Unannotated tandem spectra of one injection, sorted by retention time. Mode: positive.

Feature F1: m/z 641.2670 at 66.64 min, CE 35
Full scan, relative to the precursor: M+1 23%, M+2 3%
| m/z | rel. int. |
|---|---|
| 479.2256 | 7 |
| 493.2383 | 9 |
| 510.1841 | 3 |
| 511.2116 | 100 |
| 565.4282 | 19 |
| 608.5610 | 5 |
| 609.3107 | 57 |
| 623.4693 | 4 |

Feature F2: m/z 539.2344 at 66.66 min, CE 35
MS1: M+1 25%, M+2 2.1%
| m/z | rel. int. |
|---|---|
| 391.2233 | 100 |
| 409.1287 | 9 |
| 463.2228 | 7 |

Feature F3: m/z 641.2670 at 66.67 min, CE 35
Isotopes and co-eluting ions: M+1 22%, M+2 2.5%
| m/z | rel. int. |
|---|---|
| 479.2933 | 4 |
| 493.1917 | 10 |
| 511.2349 | 100 |
| 565.3850 | 19 |
| 609.3384 | 50 |
| 623.3261 | 5 |

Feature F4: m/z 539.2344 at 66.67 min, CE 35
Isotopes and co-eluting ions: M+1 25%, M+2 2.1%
| m/z | rel. int. |
|---|---|
| 391.2335 | 52 |
| 392.2836 | 100 |
| 409.0654 | 6 |
| 410.1926 | 8 |
| 464.3431 | 7 |
| 522.1374 | 4 |

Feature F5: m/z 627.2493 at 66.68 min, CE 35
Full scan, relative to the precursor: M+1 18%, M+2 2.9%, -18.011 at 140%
| m/z | rel. int. |
|---|---|
| 365.2900 | 4 |
| 443.3051 | 5 |
| 461.1495 | 5 |
| 479.1467 | 22 |
| 496.7736 | 24 |
| 497.3839 | 100 |
| 551.3897 | 29 |
| 608.9001 | 4 |
| 609.5006 | 7 |

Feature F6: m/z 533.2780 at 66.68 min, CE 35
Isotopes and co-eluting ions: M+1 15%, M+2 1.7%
| m/z | rel. int. |
|---|---|
| 323.1913 | 13 |
| 335.1728 | 13 |
| 341.2358 | 17 |
| 353.1637 | 100 |
| 385.2768 | 11 |
| 403.3580 | 31 |
| 461.3708 | 4 |
| 469.4082 | 5 |
| 473.1758 | 4 |
| 487.3317 | 4 |
| 497.4645 | 4 |
| 501.3843 | 11 |
| 505.1845 | 12 |
| 515.3654 | 57 |

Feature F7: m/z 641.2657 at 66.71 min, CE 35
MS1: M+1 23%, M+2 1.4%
| m/z | rel. int. |
|---|---|
| 461.1882 | 4 |
| 479.1281 | 4 |
| 493.1660 | 11 |
| 511.1917 | 100 |
| 565.3984 | 17 |
| 608.5829 | 5 |
| 609.3040 | 48 |
| 623.4797 | 5 |

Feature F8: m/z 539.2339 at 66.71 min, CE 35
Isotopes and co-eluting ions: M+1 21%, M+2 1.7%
| m/z | rel. int. |
|---|---|
| 391.2256 | 57 |
| 392.2702 | 100 |
| 409.0699 | 7 |
| 410.0845 | 8 |
| 463.3265 | 4 |
| 464.3588 | 9 |
| 521.4971 | 4 |
| 522.3537 | 4 |

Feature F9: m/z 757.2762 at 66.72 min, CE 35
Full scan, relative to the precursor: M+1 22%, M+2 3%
| m/z | rel. int. |
|---|---|
| 417.3246 | 8 |
| 441.1909 | 6 |
| 473.2316 | 7 |
| 494.4650 | 5 |
| 607.3622 | 11 |
| 608.4499 | 100 |
| 609.4661 | 35 |
| 626.3842 | 18 |
| 627.4750 | 10 |
| 671.4980 | 6 |
| 691.2835 | 8 |
| 738.4887 | 28 |
| 739.4117 | 48 |
| 741.8519 | 7 |

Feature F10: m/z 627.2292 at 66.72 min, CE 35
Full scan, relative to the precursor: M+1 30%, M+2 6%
| m/z | rel. int. |
|---|---|
| 443.1732 | 6 |
| 461.1754 | 6 |
| 478.6595 | 3 |
| 479.3200 | 17 |
| 497.2049 | 100 |
| 551.3890 | 23 |
| 609.3204 | 10 |

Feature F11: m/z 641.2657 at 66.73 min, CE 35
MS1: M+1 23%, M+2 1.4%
| m/z | rel. int. |
|---|---|
| 493.3674 | 8 |
| 494.4022 | 9 |
| 511.2657 | 100 |
| 512.3096 | 78 |
| 565.2784 | 10 |
| 566.4315 | 15 |
| 609.3323 | 41 |
| 610.3770 | 44 |
| 623.8948 | 5 |
| 624.5630 | 4 |

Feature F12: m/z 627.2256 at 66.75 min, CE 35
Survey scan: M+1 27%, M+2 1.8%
| m/z | rel. int. |
|---|---|
| 443.2417 | 6 |
| 461.1922 | 4 |
| 479.3022 | 25 |
| 496.0887 | 5 |
| 497.2988 | 100 |
| 551.3016 | 21 |
| 609.4077 | 9 |

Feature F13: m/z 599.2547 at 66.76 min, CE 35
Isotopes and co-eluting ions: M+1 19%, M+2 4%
| m/z | rel. int. |
|---|---|
| 437.3569 | 5 |
| 469.3602 | 3 |
| 567.2029 | 100 |
| 581.3348 | 9 |

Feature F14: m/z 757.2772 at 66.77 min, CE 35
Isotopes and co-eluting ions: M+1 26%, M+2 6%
| m/z | rel. int. |
|---|---|
| 433.1666 | 6 |
| 472.9672 | 7 |
| 559.3300 | 16 |
| 607.4318 | 15 |
| 608.3831 | 100 |
| 609.4564 | 51 |
| 624.9313 | 6 |
| 626.4766 | 9 |
| 627.4448 | 10 |
| 692.3594 | 7 |
| 695.4818 | 16 |
| 721.1464 | 7 |
| 738.2516 | 7 |
| 739.3548 | 59 |

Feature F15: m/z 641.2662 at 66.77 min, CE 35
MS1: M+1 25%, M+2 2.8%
| m/z | rel. int. |
|---|---|
| 461.4587 | 3 |
| 479.1849 | 5 |
| 480.3552 | 6 |
| 493.2452 | 11 |
| 494.3999 | 7 |
| 511.2410 | 88 |
| 512.2694 | 100 |
| 565.3232 | 16 |
| 566.4011 | 17 |
| 609.2798 | 39 |
| 610.3059 | 58 |
| 623.5129 | 3 |
| 624.3530 | 4 |

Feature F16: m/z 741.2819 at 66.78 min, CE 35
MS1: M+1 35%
| m/z | rel. int. |
|---|---|
| 535.1176 | 5 |
| 593.3726 | 5 |
| 609.1235 | 6 |
| 610.4217 | 10 |
| 611.5267 | 9 |
| 620.1520 | 5 |
| 644.1129 | 6 |
| 647.3348 | 10 |
| 664.0295 | 6 |
| 665.2449 | 8 |
| 678.2683 | 6 |
| 695.5083 | 17 |
| 722.4164 | 20 |
| 723.3353 | 100 |

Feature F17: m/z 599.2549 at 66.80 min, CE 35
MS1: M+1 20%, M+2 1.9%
| m/z | rel. int. |
|---|---|
| 567.1667 | 100 |
| 581.4611 | 6 |

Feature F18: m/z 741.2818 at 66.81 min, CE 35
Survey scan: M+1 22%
| m/z | rel. int. |
|---|---|
| 487.4463 | 6 |
| 529.4379 | 6 |
| 563.3411 | 11 |
| 571.0820 | 7 |
| 593.4352 | 12 |
| 594.5832 | 8 |
| 610.4685 | 13 |
| 611.4653 | 14 |
| 665.3762 | 16 |
| 695.3441 | 8 |
| 696.3468 | 10 |
| 712.6422 | 6 |
| 722.3734 | 47 |
| 723.2790 | 100 |

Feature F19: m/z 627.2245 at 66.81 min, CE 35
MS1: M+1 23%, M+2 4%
| m/z | rel. int. |
|---|---|
| 443.4468 | 6 |
| 460.7781 | 8 |
| 478.6804 | 4 |
| 479.4199 | 29 |
| 497.2213 | 100 |
| 551.3603 | 24 |
| 594.9391 | 3 |
| 608.7479 | 5 |
| 609.4568 | 9 |

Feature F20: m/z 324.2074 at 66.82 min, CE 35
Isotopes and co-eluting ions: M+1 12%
| m/z | rel. int. |
|---|---|
| 212.0897 | 4 |
| 268.2354 | 100 |

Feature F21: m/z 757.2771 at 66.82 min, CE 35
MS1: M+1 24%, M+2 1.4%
| m/z | rel. int. |
|---|---|
| 417.2995 | 6 |
| 468.3480 | 4 |
| 504.5748 | 4 |
| 545.2855 | 7 |
| 603.5068 | 5 |
| 608.3702 | 100 |
| 609.3930 | 40 |
| 617.2263 | 4 |
| 626.3396 | 15 |
| 627.2848 | 5 |
| 681.5985 | 7 |
| 721.3964 | 9 |
| 738.3315 | 11 |
| 739.3009 | 45 |

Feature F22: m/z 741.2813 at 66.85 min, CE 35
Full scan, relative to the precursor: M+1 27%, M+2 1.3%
| m/z | rel. int. |
|---|---|
| 535.5968 | 4 |
| 563.2258 | 20 |
| 593.4060 | 6 |
| 609.1253 | 4 |
| 610.7916 | 4 |
| 646.7095 | 5 |
| 647.3406 | 12 |
| 664.6904 | 4 |
| 665.3840 | 7 |
| 695.3442 | 20 |
| 722.3508 | 16 |
| 723.2269 | 100 |
| 724.2602 | 5 |
| 731.8416 | 5 |

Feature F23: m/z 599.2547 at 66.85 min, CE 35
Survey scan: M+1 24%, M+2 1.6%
| m/z | rel. int. |
|---|---|
| 567.2053 | 100 |
| 581.3013 | 9 |

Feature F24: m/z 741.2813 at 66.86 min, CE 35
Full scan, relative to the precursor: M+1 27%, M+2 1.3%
| m/z | rel. int. |
|---|---|
| 512.1382 | 5 |
| 547.2881 | 4 |
| 563.3274 | 18 |
| 564.6183 | 5 |
| 593.5781 | 11 |
| 594.4037 | 6 |
| 600.9123 | 6 |
| 612.1768 | 5 |
| 648.3463 | 5 |
| 665.2054 | 4 |
| 695.3853 | 11 |
| 696.4307 | 5 |
| 723.3451 | 100 |
| 724.4059 | 16 |

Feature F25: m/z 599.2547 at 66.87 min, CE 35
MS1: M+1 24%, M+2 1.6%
| m/z | rel. int. |
|---|---|
| 567.3829 | 25 |
| 568.2432 | 100 |
| 581.4360 | 4 |
| 582.4638 | 10 |

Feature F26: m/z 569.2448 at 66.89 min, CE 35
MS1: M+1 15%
| m/z | rel. int. |
|---|---|
| 179.0048 | 13 |
| 309.0575 | 70 |
| 327.0262 | 36 |
| 389.3322 | 10 |
| 403.3879 | 10 |
| 421.4176 | 25 |
| 438.3160 | 14 |
| 439.2111 | 11 |
| 475.4015 | 11 |
| 525.3510 | 10 |
| 550.3351 | 15 |
| 551.3122 | 100 |
| 559.6358 | 11 |
| 560.3723 | 11 |

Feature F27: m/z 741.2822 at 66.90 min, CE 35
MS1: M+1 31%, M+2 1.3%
| m/z | rel. int. |
|---|---|
| 535.4589 | 4 |
| 547.5906 | 7 |
| 563.4990 | 28 |
| 564.3824 | 12 |
| 609.7082 | 4 |
| 611.3882 | 10 |
| 647.5027 | 5 |
| 665.0505 | 8 |
| 666.1434 | 5 |
| 672.5720 | 6 |
| 679.2673 | 5 |
| 695.2563 | 13 |
| 723.2270 | 100 |
| 724.3049 | 63 |

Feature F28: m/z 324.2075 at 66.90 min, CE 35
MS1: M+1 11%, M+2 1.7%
| m/z | rel. int. |
|---|---|
| 212.1383 | 3 |
| 268.1293 | 100 |

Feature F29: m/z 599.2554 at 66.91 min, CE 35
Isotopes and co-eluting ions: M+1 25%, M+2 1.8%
| m/z | rel. int. |
|---|---|
| 567.3353 | 12 |
| 568.2659 | 100 |
| 582.3623 | 8 |

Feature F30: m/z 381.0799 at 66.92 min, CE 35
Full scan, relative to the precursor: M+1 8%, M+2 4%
| m/z | rel. int. |
|---|---|
| 219.0727 | 10 |
| 279.1987 | 6 |
| 283.0741 | 3 |
| 309.3379 | 3 |
| 334.2093 | 4 |
| 335.3152 | 11 |
| 362.3266 | 100 |
| 363.3311 | 73 |

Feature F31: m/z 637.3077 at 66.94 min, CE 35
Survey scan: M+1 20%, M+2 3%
| m/z | rel. int. |
|---|---|
| 209.1034 | 9 |
| 277.2504 | 3 |
| 315.1495 | 5 |
| 359.1895 | 69 |
| 385.3522 | 8 |
| 403.2348 | 19 |
| 489.3780 | 9 |
| 507.3153 | 100 |
| 561.4277 | 11 |

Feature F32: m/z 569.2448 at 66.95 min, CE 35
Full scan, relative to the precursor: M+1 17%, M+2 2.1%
| m/z | rel. int. |
|---|---|
| 178.9997 | 25 |
| 291.1075 | 18 |
| 308.9967 | 83 |
| 327.1224 | 71 |
| 403.1359 | 15 |
| 421.3147 | 33 |
| 438.3878 | 12 |
| 439.3666 | 12 |
| 495.1220 | 12 |
| 525.4328 | 12 |
| 533.4214 | 14 |
| 550.3881 | 29 |
| 551.2869 | 100 |
| 560.2667 | 28 |

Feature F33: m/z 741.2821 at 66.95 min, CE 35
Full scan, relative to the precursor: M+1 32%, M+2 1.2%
| m/z | rel. int. |
|---|---|
| 563.2949 | 12 |
| 564.6793 | 5 |
| 592.3441 | 5 |
| 593.4062 | 6 |
| 644.1795 | 5 |
| 647.2822 | 9 |
| 648.1534 | 5 |
| 665.0771 | 15 |
| 681.3709 | 5 |
| 695.2720 | 32 |
| 696.3803 | 28 |
| 723.2575 | 86 |
| 724.2115 | 100 |
| 732.9144 | 8 |

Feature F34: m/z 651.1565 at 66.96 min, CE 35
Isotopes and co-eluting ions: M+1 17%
| m/z | rel. int. |
|---|---|
| 271.0880 | 100 |
| 433.1207 | 3 |
| 475.0786 | 3 |
| 519.2118 | 67 |
| 565.1285 | 4 |
| 633.4114 | 5 |

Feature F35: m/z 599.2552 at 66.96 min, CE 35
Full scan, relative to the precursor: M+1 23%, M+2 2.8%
| m/z | rel. int. |
|---|---|
| 567.2567 | 17 |
| 568.2164 | 100 |
| 581.7946 | 4 |
| 582.4689 | 10 |

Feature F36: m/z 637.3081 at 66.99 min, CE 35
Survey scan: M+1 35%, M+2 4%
| m/z | rel. int. |
|---|---|
| 209.0396 | 12 |
| 235.0867 | 3 |
| 277.2151 | 6 |
| 303.1061 | 4 |
| 315.2112 | 4 |
| 359.2267 | 70 |
| 385.3195 | 9 |
| 403.2528 | 19 |
| 413.3193 | 4 |
| 489.2816 | 12 |
| 507.1848 | 100 |
| 561.3659 | 10 |
| 619.4434 | 4 |

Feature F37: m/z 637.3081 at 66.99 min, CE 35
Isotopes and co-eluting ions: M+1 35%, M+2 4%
| m/z | rel. int. |
|---|---|
| 209.0912 | 11 |
| 277.1453 | 6 |
| 359.2230 | 66 |
| 360.2834 | 30 |
| 385.3248 | 8 |
| 386.2465 | 5 |
| 403.2103 | 17 |
| 404.2030 | 8 |
| 489.2645 | 11 |
| 490.3457 | 6 |
| 507.2320 | 100 |
| 508.2498 | 52 |
| 561.3488 | 7 |
| 562.4222 | 5 |

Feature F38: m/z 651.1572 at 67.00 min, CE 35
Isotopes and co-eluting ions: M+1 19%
| m/z | rel. int. |
|---|---|
| 271.0719 | 100 |
| 403.2197 | 3 |
| 433.0917 | 5 |
| 475.2057 | 5 |
| 503.3854 | 5 |
| 519.1257 | 79 |
| 565.1960 | 8 |
| 633.0443 | 4 |

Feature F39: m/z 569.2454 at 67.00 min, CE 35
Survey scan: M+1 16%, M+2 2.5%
| m/z | rel. int. |
|---|---|
| 178.9772 | 12 |
| 241.1174 | 8 |
| 291.0397 | 8 |
| 309.1362 | 50 |
| 327.1594 | 40 |
| 389.4684 | 11 |
| 403.3002 | 9 |
| 421.3649 | 20 |
| 475.4474 | 10 |
| 493.4081 | 10 |
| 550.4272 | 25 |
| 551.3832 | 100 |
| 559.4887 | 17 |
| 560.3667 | 21 |

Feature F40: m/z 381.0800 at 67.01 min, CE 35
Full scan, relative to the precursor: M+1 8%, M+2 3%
| m/z | rel. int. |
|---|---|
| 201.1259 | 4 |
| 219.0583 | 5 |
| 335.2264 | 4 |
| 362.2874 | 100 |
| 363.3629 | 34 |

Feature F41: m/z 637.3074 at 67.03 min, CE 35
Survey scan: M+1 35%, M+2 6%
| m/z | rel. int. |
|---|---|
| 209.0910 | 11 |
| 277.2145 | 5 |
| 303.2100 | 4 |
| 315.1417 | 5 |
| 359.2614 | 74 |
| 385.2936 | 11 |
| 403.2367 | 20 |
| 413.3051 | 4 |
| 489.4145 | 11 |
| 507.1640 | 100 |
| 561.4056 | 9 |
| 619.4125 | 5 |

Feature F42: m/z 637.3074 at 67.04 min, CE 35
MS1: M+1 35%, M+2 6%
| m/z | rel. int. |
|---|---|
| 211.0861 | 6 |
| 359.2029 | 15 |
| 360.3074 | 23 |
| 361.3194 | 50 |
| 387.3500 | 8 |
| 404.3413 | 8 |
| 405.2250 | 11 |
| 491.4290 | 9 |
| 507.2510 | 11 |
| 508.4498 | 34 |
| 509.2962 | 100 |
| 562.7112 | 5 |
| 563.3566 | 8 |
| 621.5121 | 7 |

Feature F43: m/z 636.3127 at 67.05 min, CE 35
| m/z | rel. int. |
|---|---|
| 209.0038 | 17 |
| 297.0918 | 19 |
| 357.1793 | 21 |
| 359.1614 | 96 |
| 383.3014 | 25 |
| 385.2710 | 16 |
| 402.2758 | 9 |
| 403.3370 | 16 |
| 487.2734 | 27 |
| 488.2575 | 13 |
| 489.3273 | 12 |
| 505.1910 | 12 |
| 506.2527 | 100 |
| 507.2695 | 37 |

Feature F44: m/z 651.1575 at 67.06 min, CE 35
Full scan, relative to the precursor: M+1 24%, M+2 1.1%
| m/z | rel. int. |
|---|---|
| 271.0724 | 100 |
| 403.2534 | 3 |
| 433.1627 | 6 |
| 475.3843 | 4 |
| 503.3125 | 7 |
| 519.1329 | 69 |
| 521.2382 | 4 |

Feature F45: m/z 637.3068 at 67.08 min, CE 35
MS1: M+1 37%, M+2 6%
| m/z | rel. int. |
|---|---|
| 209.1128 | 7 |
| 277.1266 | 4 |
| 315.1929 | 3 |
| 359.2939 | 56 |
| 385.2550 | 7 |
| 403.2288 | 16 |
| 489.3241 | 10 |
| 507.2294 | 100 |
| 508.2873 | 3 |
| 561.3512 | 8 |
| 619.3793 | 4 |

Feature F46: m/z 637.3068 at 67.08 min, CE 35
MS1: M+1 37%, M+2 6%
| m/z | rel. int. |
|---|---|
| 209.0707 | 6 |
| 211.0530 | 6 |
| 359.2410 | 19 |
| 360.3671 | 37 |
| 361.2298 | 52 |
| 387.3879 | 8 |
| 404.1910 | 7 |
| 405.1762 | 15 |
| 491.3488 | 12 |
| 507.3242 | 14 |
| 508.3210 | 41 |
| 509.3466 | 100 |
| 563.4472 | 9 |
| 621.4631 | 6 |

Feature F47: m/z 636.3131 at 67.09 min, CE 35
| m/z | rel. int. |
|---|---|
| 209.1100 | 17 |
| 297.1827 | 19 |
| 357.1906 | 16 |
| 359.1566 | 100 |
| 383.3280 | 25 |
| 385.2868 | 17 |
| 402.3942 | 11 |
| 403.3344 | 12 |
| 487.2066 | 28 |
| 488.2506 | 14 |
| 505.1836 | 17 |
| 506.2410 | 97 |
| 507.3100 | 36 |
| 560.3997 | 12 |

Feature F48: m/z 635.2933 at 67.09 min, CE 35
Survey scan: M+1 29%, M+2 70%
| m/z | rel. int. |
|---|---|
| 205.0004 | 12 |
| 297.2051 | 50 |
| 301.0914 | 22 |
| 309.1458 | 12 |
| 335.1725 | 10 |
| 357.2231 | 59 |
| 359.3396 | 12 |
| 383.2835 | 88 |
| 385.3752 | 20 |
| 401.3015 | 27 |
| 487.2408 | 100 |
| 505.2744 | 48 |
| 559.3129 | 16 |
| 617.4803 | 11 |

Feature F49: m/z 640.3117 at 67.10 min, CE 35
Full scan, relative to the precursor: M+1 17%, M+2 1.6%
| m/z | rel. int. |
|---|---|
| 359.2347 | 10 |
| 360.2360 | 29 |
| 361.2209 | 58 |
| 362.2129 | 34 |
| 404.2267 | 8 |
| 405.2286 | 20 |
| 491.3044 | 11 |
| 492.3618 | 8 |
| 507.2126 | 8 |
| 508.4488 | 31 |
| 509.3165 | 100 |
| 510.3863 | 58 |
| 563.3726 | 8 |
| 564.2950 | 7 |

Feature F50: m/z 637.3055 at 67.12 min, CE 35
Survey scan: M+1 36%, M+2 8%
| m/z | rel. int. |
|---|---|
| 209.0159 | 4 |
| 211.1123 | 5 |
| 359.3596 | 15 |
| 360.3439 | 21 |
| 361.2165 | 51 |
| 387.2384 | 7 |
| 404.3173 | 5 |
| 405.3001 | 14 |
| 491.3327 | 10 |
| 507.2397 | 9 |
| 508.2723 | 19 |
| 509.2454 | 100 |
| 563.4431 | 9 |
| 621.4466 | 7 |

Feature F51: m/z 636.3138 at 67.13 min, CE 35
| m/z | rel. int. |
|---|---|
| 209.1381 | 11 |
| 297.0509 | 20 |
| 357.3337 | 16 |
| 359.1563 | 89 |
| 383.2935 | 22 |
| 385.3463 | 18 |
| 402.2486 | 10 |
| 403.2474 | 15 |
| 487.2271 | 29 |
| 488.2230 | 11 |
| 505.1465 | 17 |
| 506.2581 | 100 |
| 507.2758 | 35 |
| 560.3537 | 11 |

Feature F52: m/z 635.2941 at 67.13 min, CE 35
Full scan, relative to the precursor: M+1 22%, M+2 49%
| m/z | rel. int. |
|---|---|
| 204.9818 | 12 |
| 297.1098 | 64 |
| 301.1583 | 26 |
| 351.2175 | 12 |
| 357.2498 | 63 |
| 359.2819 | 12 |
| 383.2914 | 100 |
| 385.2798 | 19 |
| 401.1755 | 31 |
| 419.3100 | 12 |
| 486.7681 | 24 |
| 487.3763 | 71 |
| 505.2241 | 51 |
| 559.3998 | 22 |

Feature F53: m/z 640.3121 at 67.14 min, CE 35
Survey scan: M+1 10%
| m/z | rel. int. |
|---|---|
| 211.1219 | 7 |
| 359.2771 | 14 |
| 360.2706 | 26 |
| 361.2567 | 50 |
| 362.3137 | 27 |
| 405.2693 | 17 |
| 491.3377 | 8 |
| 492.3027 | 7 |
| 507.1838 | 7 |
| 508.2965 | 29 |
| 509.2834 | 100 |
| 510.2137 | 64 |
| 563.1882 | 8 |
| 621.4042 | 6 |

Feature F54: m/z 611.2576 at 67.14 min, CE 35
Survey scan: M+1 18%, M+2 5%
| m/z | rel. int. |
|---|---|
| 463.3459 | 23 |
| 593.3109 | 100 |

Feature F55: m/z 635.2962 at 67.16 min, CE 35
| m/z | rel. int. |
|---|---|
| 297.1921 | 66 |
| 301.1583 | 26 |
| 309.1096 | 16 |
| 324.2276 | 10 |
| 357.2999 | 57 |
| 359.3415 | 10 |
| 383.3991 | 100 |
| 385.3297 | 16 |
| 401.2650 | 26 |
| 486.8069 | 20 |
| 487.4078 | 72 |
| 505.2215 | 56 |
| 506.3406 | 13 |
| 559.3353 | 28 |

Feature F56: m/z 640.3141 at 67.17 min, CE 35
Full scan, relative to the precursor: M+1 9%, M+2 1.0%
| m/z | rel. int. |
|---|---|
| 359.2529 | 15 |
| 360.2561 | 19 |
| 361.2630 | 52 |
| 362.2977 | 30 |
| 387.3030 | 8 |
| 405.2528 | 17 |
| 406.3287 | 8 |
| 491.3934 | 11 |
| 492.3615 | 8 |
| 507.3829 | 9 |
| 508.3394 | 24 |
| 509.2657 | 100 |
| 510.2775 | 65 |
| 563.2827 | 8 |

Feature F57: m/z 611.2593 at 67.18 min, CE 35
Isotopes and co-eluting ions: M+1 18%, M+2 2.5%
| m/z | rel. int. |
|---|---|
| 463.3148 | 23 |
| 535.3598 | 3 |
| 593.2993 | 100 |

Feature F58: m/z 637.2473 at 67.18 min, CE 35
| m/z | rel. int. |
|---|---|
| 209.1355 | 12 |
| 277.2196 | 6 |
| 303.2348 | 4 |
| 315.0833 | 5 |
| 359.2307 | 82 |
| 385.2085 | 11 |
| 402.8122 | 8 |
| 403.4205 | 14 |
| 413.2518 | 4 |
| 489.2899 | 15 |
| 506.4177 | 12 |
| 507.2785 | 100 |
| 561.3955 | 8 |
| 619.5190 | 4 |

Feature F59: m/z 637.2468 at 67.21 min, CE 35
| m/z | rel. int. |
|---|---|
| 209.0589 | 11 |
| 277.0190 | 7 |
| 303.2836 | 4 |
| 315.1392 | 4 |
| 359.2422 | 80 |
| 385.3535 | 11 |
| 403.1914 | 23 |
| 413.2809 | 3 |
| 489.3972 | 13 |
| 506.4219 | 13 |
| 507.2634 | 100 |
| 561.3533 | 10 |
| 619.4283 | 4 |

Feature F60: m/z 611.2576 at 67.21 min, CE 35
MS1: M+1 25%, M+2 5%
| m/z | rel. int. |
|---|---|
| 463.3303 | 20 |
| 481.1160 | 4 |
| 593.2912 | 100 |

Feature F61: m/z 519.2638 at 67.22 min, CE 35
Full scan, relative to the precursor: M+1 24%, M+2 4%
| m/z | rel. int. |
|---|---|
| 271.1363 | 14 |
| 309.2051 | 7 |
| 321.1769 | 8 |
| 327.2159 | 19 |
| 339.1470 | 100 |
| 353.2091 | 4 |
| 371.3463 | 14 |
| 389.3110 | 22 |
| 455.2863 | 3 |
| 457.2286 | 5 |
| 483.3337 | 5 |
| 501.3377 | 55 |

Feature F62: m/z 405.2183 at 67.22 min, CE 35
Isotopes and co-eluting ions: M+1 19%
| m/z | rel. int. |
|---|---|
| 197.0957 | 5 |
| 213.0892 | 19 |
| 217.0519 | 4 |
| 235.1416 | 5 |
| 257.1217 | 5 |
| 275.3044 | 20 |
| 293.1964 | 4 |
| 341.3224 | 9 |
| 343.2950 | 6 |
| 355.3172 | 5 |
| 359.2673 | 10 |
| 369.3168 | 20 |
| 377.3582 | 29 |
| 387.3437 | 100 |

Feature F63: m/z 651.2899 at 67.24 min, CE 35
| m/z | rel. int. |
|---|---|
| 271.0613 | 100 |
| 299.1409 | 8 |
| 433.2568 | 3 |
| 447.2432 | 4 |
| 475.2181 | 9 |
| 485.3192 | 4 |
| 503.3881 | 23 |
| 519.1868 | 67 |
| 521.3198 | 10 |
| 565.1954 | 7 |
| 575.4642 | 6 |
| 633.1858 | 5 |

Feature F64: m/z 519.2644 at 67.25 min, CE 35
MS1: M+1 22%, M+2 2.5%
| m/z | rel. int. |
|---|---|
| 271.1434 | 12 |
| 305.1523 | 3 |
| 309.2252 | 6 |
| 321.1631 | 8 |
| 327.1445 | 21 |
| 339.1949 | 100 |
| 353.2188 | 3 |
| 371.2394 | 11 |
| 389.2178 | 22 |
| 455.3387 | 3 |
| 457.4089 | 5 |
| 473.3304 | 5 |
| 501.2961 | 51 |

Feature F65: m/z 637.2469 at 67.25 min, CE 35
| m/z | rel. int. |
|---|---|
| 209.0705 | 13 |
| 277.1719 | 6 |
| 303.1373 | 4 |
| 315.2076 | 4 |
| 359.2175 | 83 |
| 385.3017 | 10 |
| 402.8074 | 8 |
| 403.4214 | 15 |
| 413.3368 | 4 |
| 489.3557 | 13 |
| 506.5569 | 18 |
| 507.2928 | 100 |
| 561.4055 | 10 |
| 619.4115 | 5 |

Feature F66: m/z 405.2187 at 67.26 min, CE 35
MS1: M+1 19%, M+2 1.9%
| m/z | rel. int. |
|---|---|
| 131.0346 | 4 |
| 213.0643 | 21 |
| 235.1581 | 6 |
| 257.2051 | 5 |
| 275.2402 | 26 |
| 293.2583 | 5 |
| 341.3015 | 14 |
| 343.2646 | 4 |
| 355.3734 | 5 |
| 359.2342 | 16 |
| 369.3107 | 22 |
| 377.3603 | 41 |
| 386.6912 | 8 |
| 387.3715 | 100 |

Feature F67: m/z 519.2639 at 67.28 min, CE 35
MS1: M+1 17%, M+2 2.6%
| m/z | rel. int. |
|---|---|
| 271.1346 | 12 |
| 305.2012 | 6 |
| 309.2573 | 6 |
| 321.2230 | 9 |
| 327.0918 | 22 |
| 339.1425 | 100 |
| 371.3081 | 11 |
| 389.2371 | 22 |
| 433.1491 | 4 |
| 455.2056 | 3 |
| 457.4719 | 3 |
| 473.3735 | 5 |
| 483.2892 | 5 |
| 501.3799 | 57 |

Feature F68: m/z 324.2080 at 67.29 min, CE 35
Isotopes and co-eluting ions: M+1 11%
| m/z | rel. int. |
|---|---|
| 212.0690 | 4 |
| 268.1075 | 100 |

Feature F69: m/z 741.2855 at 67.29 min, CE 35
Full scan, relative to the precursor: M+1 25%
| m/z | rel. int. |
|---|---|
| 515.0961 | 7 |
| 591.2624 | 5 |
| 593.4053 | 5 |
| 605.2987 | 4 |
| 609.3714 | 6 |
| 611.3748 | 5 |
| 650.4836 | 3 |
| 652.0632 | 3 |
| 657.5275 | 10 |
| 695.3055 | 3 |
| 705.4038 | 11 |
| 723.2592 | 100 |

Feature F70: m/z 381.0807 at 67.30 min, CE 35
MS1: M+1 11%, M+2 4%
| m/z | rel. int. |
|---|---|
| 200.9355 | 6 |
| 219.1364 | 5 |
| 299.7383 | 5 |
| 335.3214 | 6 |
| 362.2996 | 100 |
| 363.3384 | 52 |

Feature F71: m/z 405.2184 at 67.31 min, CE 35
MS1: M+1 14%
| m/z | rel. int. |
|---|---|
| 213.0939 | 22 |
| 234.1351 | 3 |
| 235.1833 | 5 |
| 275.2842 | 19 |
| 293.2456 | 4 |
| 341.3607 | 7 |
| 343.2160 | 3 |
| 359.4332 | 12 |
| 369.3344 | 10 |
| 377.3951 | 12 |
| 387.2695 | 100 |
| 388.4322 | 4 |

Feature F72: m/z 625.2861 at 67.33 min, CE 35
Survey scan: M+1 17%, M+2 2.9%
| m/z | rel. int. |
|---|---|
| 477.2557 | 100 |
| 607.3959 | 4 |

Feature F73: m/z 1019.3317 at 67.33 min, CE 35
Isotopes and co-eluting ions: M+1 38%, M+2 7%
| m/z | rel. int. |
|---|---|
| 571.2408 | 8 |
| 613.2483 | 11 |
| 647.2361 | 10 |
| 743.3477 | 7 |
| 777.3889 | 5 |
| 801.3419 | 7 |
| 813.3361 | 29 |
| 870.6122 | 5 |
| 871.4495 | 18 |
| 888.2229 | 16 |
| 889.2623 | 100 |
| 943.2405 | 23 |
| 1000.7150 | 5 |
| 1001.4148 | 11 |

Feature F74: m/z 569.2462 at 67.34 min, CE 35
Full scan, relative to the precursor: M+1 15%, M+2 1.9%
| m/z | rel. int. |
|---|---|
| 179.0177 | 10 |
| 309.0267 | 39 |
| 327.0421 | 45 |
| 389.4230 | 12 |
| 403.3267 | 14 |
| 421.2760 | 22 |
| 439.3690 | 10 |
| 493.1548 | 11 |
| 494.4938 | 14 |
| 523.7016 | 10 |
| 524.4547 | 26 |
| 550.4524 | 20 |
| 551.3409 | 100 |
| 560.3592 | 11 |

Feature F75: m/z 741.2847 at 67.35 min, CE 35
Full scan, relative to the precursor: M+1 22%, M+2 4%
| m/z | rel. int. |
|---|---|
| 515.4238 | 8 |
| 560.9064 | 3 |
| 591.2832 | 10 |
| 592.4276 | 3 |
| 595.4106 | 3 |
| 611.3022 | 3 |
| 623.1683 | 4 |
| 657.4899 | 9 |
| 665.3553 | 11 |
| 669.3532 | 4 |
| 695.1193 | 9 |
| 704.6613 | 7 |
| 722.3914 | 16 |
| 723.2625 | 100 |

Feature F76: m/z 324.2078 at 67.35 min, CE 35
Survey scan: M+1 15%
| m/z | rel. int. |
|---|---|
| 212.1379 | 4 |
| 268.1903 | 100 |

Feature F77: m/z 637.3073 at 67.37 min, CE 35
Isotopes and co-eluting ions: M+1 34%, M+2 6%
| m/z | rel. int. |
|---|---|
| 209.1311 | 13 |
| 277.2123 | 6 |
| 303.1771 | 4 |
| 315.1645 | 6 |
| 359.2420 | 85 |
| 385.2766 | 10 |
| 403.2000 | 23 |
| 413.3278 | 4 |
| 489.3770 | 14 |
| 506.5626 | 19 |
| 507.2967 | 100 |
| 561.2245 | 11 |
| 619.4228 | 6 |

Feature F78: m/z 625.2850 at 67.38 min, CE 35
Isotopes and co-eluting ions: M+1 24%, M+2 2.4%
| m/z | rel. int. |
|---|---|
| 477.2767 | 100 |

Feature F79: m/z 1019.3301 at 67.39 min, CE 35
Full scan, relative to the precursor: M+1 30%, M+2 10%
| m/z | rel. int. |
|---|---|
| 543.1735 | 6 |
| 571.1819 | 12 |
| 613.2280 | 10 |
| 647.3043 | 10 |
| 743.3419 | 8 |
| 777.3462 | 6 |
| 801.3671 | 7 |
| 813.1351 | 32 |
| 870.5876 | 5 |
| 871.4081 | 14 |
| 888.4985 | 24 |
| 889.3152 | 100 |
| 943.3757 | 24 |
| 1001.4788 | 11 |

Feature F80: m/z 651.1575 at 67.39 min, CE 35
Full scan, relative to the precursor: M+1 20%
| m/z | rel. int. |
|---|---|
| 271.1453 | 100 |
| 433.1115 | 9 |
| 475.2107 | 5 |
| 503.4277 | 7 |
| 519.2150 | 76 |
| 565.0994 | 8 |
| 632.6600 | 5 |

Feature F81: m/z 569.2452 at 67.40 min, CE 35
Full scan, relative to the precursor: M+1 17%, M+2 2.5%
| m/z | rel. int. |
|---|---|
| 277.0677 | 12 |
| 309.1917 | 59 |
| 327.0959 | 45 |
| 389.2353 | 16 |
| 403.2956 | 13 |
| 405.3642 | 17 |
| 421.2382 | 32 |
| 492.2514 | 16 |
| 523.4449 | 13 |
| 524.3693 | 55 |
| 525.3530 | 30 |
| 550.3342 | 21 |
| 551.3437 | 100 |
| 559.5286 | 28 |

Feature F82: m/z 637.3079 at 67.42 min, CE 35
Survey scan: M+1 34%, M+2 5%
| m/z | rel. int. |
|---|---|
| 209.0281 | 9 |
| 277.1865 | 7 |
| 303.1158 | 4 |
| 315.2376 | 4 |
| 359.2247 | 69 |
| 385.2668 | 8 |
| 403.2697 | 17 |
| 413.2658 | 3 |
| 489.3574 | 13 |
| 507.1866 | 100 |
| 561.4506 | 8 |
| 619.3926 | 5 |

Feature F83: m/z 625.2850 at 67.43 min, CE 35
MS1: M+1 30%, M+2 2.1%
| m/z | rel. int. |
|---|---|
| 477.2361 | 100 |

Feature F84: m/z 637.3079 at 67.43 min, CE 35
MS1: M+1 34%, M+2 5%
| m/z | rel. int. |
|---|---|
| 209.1380 | 11 |
| 277.1245 | 6 |
| 359.2203 | 57 |
| 360.2119 | 22 |
| 385.1608 | 9 |
| 403.2404 | 14 |
| 404.3027 | 6 |
| 489.2489 | 8 |
| 490.2980 | 6 |
| 507.2360 | 100 |
| 508.3360 | 39 |
| 561.3115 | 9 |
| 562.3860 | 5 |
| 619.4418 | 5 |

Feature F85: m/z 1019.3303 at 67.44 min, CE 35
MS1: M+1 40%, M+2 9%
| m/z | rel. int. |
|---|---|
| 571.1458 | 12 |
| 613.2953 | 9 |
| 647.2673 | 10 |
| 743.1807 | 7 |
| 777.3474 | 5 |
| 801.4412 | 8 |
| 812.3920 | 7 |
| 813.3590 | 29 |
| 871.3300 | 19 |
| 888.5205 | 34 |
| 889.2966 | 100 |
| 943.3898 | 26 |
| 1000.6802 | 7 |
| 1001.3110 | 13 |

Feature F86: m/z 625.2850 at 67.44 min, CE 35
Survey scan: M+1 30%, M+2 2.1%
| m/z | rel. int. |
|---|---|
| 477.3067 | 100 |
| 478.2864 | 76 |
| 495.1520 | 3 |
| 608.3735 | 3 |

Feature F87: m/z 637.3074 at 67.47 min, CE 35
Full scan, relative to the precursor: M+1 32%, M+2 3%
| m/z | rel. int. |
|---|---|
| 209.1107 | 11 |
| 223.0869 | 3 |
| 277.3082 | 6 |
| 315.1672 | 5 |
| 359.1641 | 84 |
| 384.3803 | 3 |
| 385.2523 | 12 |
| 403.2228 | 22 |
| 413.4034 | 4 |
| 489.3698 | 12 |
| 506.5418 | 20 |
| 507.3615 | 100 |
| 561.3256 | 13 |
| 619.4294 | 7 |

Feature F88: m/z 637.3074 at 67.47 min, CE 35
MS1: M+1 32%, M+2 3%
| m/z | rel. int. |
|---|---|
| 209.1110 | 10 |
| 277.1080 | 8 |
| 359.2397 | 72 |
| 360.2618 | 31 |
| 385.2614 | 7 |
| 403.2642 | 17 |
| 404.2498 | 8 |
| 489.2665 | 12 |
| 490.2918 | 8 |
| 507.2287 | 100 |
| 508.2444 | 56 |
| 561.3035 | 8 |
| 562.3329 | 7 |
| 620.3744 | 6 |

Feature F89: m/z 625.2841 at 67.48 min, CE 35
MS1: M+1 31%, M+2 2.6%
| m/z | rel. int. |
|---|---|
| 477.3430 | 100 |
| 478.3157 | 67 |
| 495.1683 | 3 |

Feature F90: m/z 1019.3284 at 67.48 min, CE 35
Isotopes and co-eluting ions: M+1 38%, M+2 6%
| m/z | rel. int. |
|---|---|
| 571.1366 | 12 |
| 613.3373 | 13 |
| 647.1500 | 10 |
| 743.2885 | 13 |
| 813.3317 | 26 |
| 814.3175 | 22 |
| 871.2841 | 16 |
| 872.4358 | 11 |
| 889.3015 | 100 |
| 890.3167 | 75 |
| 943.3256 | 19 |
| 944.3352 | 21 |
| 1001.3573 | 11 |
| 1002.4205 | 12 |

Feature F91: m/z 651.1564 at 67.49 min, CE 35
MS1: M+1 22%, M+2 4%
| m/z | rel. int. |
|---|---|
| 271.0511 | 100 |
| 403.2727 | 3 |
| 433.2093 | 5 |
| 475.1420 | 4 |
| 519.1658 | 64 |
| 565.2675 | 5 |
| 632.9946 | 4 |

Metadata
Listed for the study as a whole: Petroselinum crispum, blank sample
Mass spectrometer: LTQ-FT (Thermo Fisher Scientific)
This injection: organism: Petroselinum crispum; tissue: root; treatment: cultivation shelf grown, 15N labeled; cultivar: Paramount
Dataset: LC-MS analysis of parsley
Accession: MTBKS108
